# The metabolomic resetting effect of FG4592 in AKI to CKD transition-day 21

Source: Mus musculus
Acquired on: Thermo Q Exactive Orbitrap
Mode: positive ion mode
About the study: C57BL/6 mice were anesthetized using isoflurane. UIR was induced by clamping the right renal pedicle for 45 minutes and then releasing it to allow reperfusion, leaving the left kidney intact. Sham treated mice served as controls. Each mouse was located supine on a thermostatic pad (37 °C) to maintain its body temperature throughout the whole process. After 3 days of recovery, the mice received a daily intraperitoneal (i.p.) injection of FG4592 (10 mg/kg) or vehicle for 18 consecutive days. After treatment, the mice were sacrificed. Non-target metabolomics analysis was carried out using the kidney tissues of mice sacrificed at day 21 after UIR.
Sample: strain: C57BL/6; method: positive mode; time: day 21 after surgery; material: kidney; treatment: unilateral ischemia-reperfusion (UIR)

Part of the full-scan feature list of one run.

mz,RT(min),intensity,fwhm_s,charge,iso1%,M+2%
252.1,13.47,7.2e5,13,-,-,-
254.6,13.47,5.6e5,10,-,-,-
376.8,13.47,4.7e5,7,-,-,-
345.6,13.47,3.4e5,10,-,-,-
211.0,13.47,3.2e5,6,-,-,-
672.5,13.47,3.2e5,14,-,-,-
710.5,13.47,3.1e5,10,-,-,-
504.3,13.47,2.9e5,9,-,-,-
236.6,13.47,2.9e5,22,-,-,-
122.1,13.47,2.6e5,28,-,-,-
599.4,13.47,2.5e5,30,-,-,-
175.0,13.47,2.4e5,27,-,-,-
256.1,13.50,4.1e6,19,1,17,-
140.1,13.50,3.8e6,15,1,9,-
575.5,13.50,3.8e6,13,1,40,-
224.0,13.50,3.0e6,67,-,-,-
544.3,13.50,3.0e6,14,1,28,-
104.1,13.50,2.6e6,7,-,-,-
572.4,13.50,2.4e6,12,1,33,12
190.0,13.50,2.1e6,19,1,17,-
231.0,13.50,1.8e6,18,-,-,-
778.5,13.50,1.8e6,28,-,-,-
105.0,13.50,1.8e6,27,-,-,-
298.3,13.50,1.3e6,15,-,-,-
136.1,13.50,1.1e6,12,-,-,-
247.2,13.50,1.1e6,6,-,-,-
192.0,13.50,1.0e6,20,-,-,-
358.7,13.50,1.0e6,13,-,-,-
780.6,13.50,8.9e5,21,1,58,-
235.6,13.50,7.0e5,19,-,-,-
328.3,13.50,6.3e5,6,-,-,-
355.7,13.50,6.0e5,16,-,-,-
137.1,13.50,6.0e5,11,-,-,-
815.6,13.50,5.4e5,22,-,-,-
770.4,13.50,5.3e5,7,1,49,-
216.0,13.50,4.7e5,17,-,-,-
123.1,13.50,4.6e5,10,-,-,-
802.7,13.50,4.1e5,7,-,-,-
836.5,13.50,4.0e5,16,-,-,-
119.1,13.50,3.8e5,12,-,-,-
